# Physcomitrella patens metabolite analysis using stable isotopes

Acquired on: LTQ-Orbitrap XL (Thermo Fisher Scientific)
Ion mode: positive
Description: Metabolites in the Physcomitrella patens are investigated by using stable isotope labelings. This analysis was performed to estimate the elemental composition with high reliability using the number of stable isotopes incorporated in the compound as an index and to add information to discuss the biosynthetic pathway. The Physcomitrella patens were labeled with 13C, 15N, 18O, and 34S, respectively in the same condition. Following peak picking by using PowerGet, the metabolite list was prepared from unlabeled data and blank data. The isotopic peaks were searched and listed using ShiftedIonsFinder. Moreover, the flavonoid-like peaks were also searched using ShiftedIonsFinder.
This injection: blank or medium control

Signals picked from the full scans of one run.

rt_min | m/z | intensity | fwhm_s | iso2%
32.97 | 241.180 | 3.4e3 | 136 | -
32.97 | 656.226 | 3.4e3 | 46 | -
33.01 | 510.291 | 4.6e3 | 180 | -
33.01 | 293.211 | 4.4e3 | 265 | -
33.01 | 157.122 | 3.6e3 | 33 | -
33.01 | 110.008 | 3.2e3 | 21 | -
33.05 | 353.214 | 6.9e3 | 31 | -
33.05 | 363.221 | 5.4e3 | 209 | -
33.05 | 322.222 | 3.9e3 | 33 | -
33.05 | 343.175 | 3.6e3 | 23 | -
33.05 | 624.359 | 3.5e3 | 54 | -
33.05 | 384.238 | 3.3e3 | 82 | -
33.05 | 251.185 | 3.3e3 | 39 | -
33.05 | 153.127 | 3.0e3 | 33 | -
33.09 | 522.291 | 5.2e3 | 329 | -
33.09 | 538.359 | 3.8e3 | 44 | -
33.14 | 213.149 | 1.3e4 | 211 | -
33.14 | 445.317 | 1.1e4 | 13 | -
33.14 | 195.138 | 8.2e3 | 155 | -
33.14 | 578.390 | 4.2e3 | 36 | -
33.18 | 288.253 | 1.3e4 | 10 | -
33.18 | 360.311 | 7.8e3 | 319 | -
33.18 | 372.202 | 3.4e3 | 72 | -
33.18 | 382.244 | 3.1e3 | 26 | -
33.22 | 230.175 | 4.6e3 | 121 | -
33.22 | 508.275 | 3.2e3 | 39 | -
33.22 | 179.064 | 3.2e3 | 26 | -
33.22 | 190.996 | 3.1e3 | 18 | -
33.22 | 618.385 | 3.1e3 | 26 | -
33.26 | 392.301 | 6.3e3 | 621 | -
33.26 | 326.233 | 5.7e3 | 23 | -
33.26 | 451.310 | 3.5e3 | 49 | -
33.31 | 463.310 | 5.3e3 | 368 | -
33.31 | 578.317 | 5.2e3 | 147 | -
33.31 | 464.249 | 4.3e3 | 15 | -
33.31 | 634.380 | 4.2e3 | 26 | -
33.31 | 520.276 | 4.2e3 | 26 | -
33.31 | 280.129 | 3.7e3 | 67 | -
33.31 | 130.522 | 3.3e3 | 21 | -
33.35 | 368.264 | 9.7e3 | 28 | -
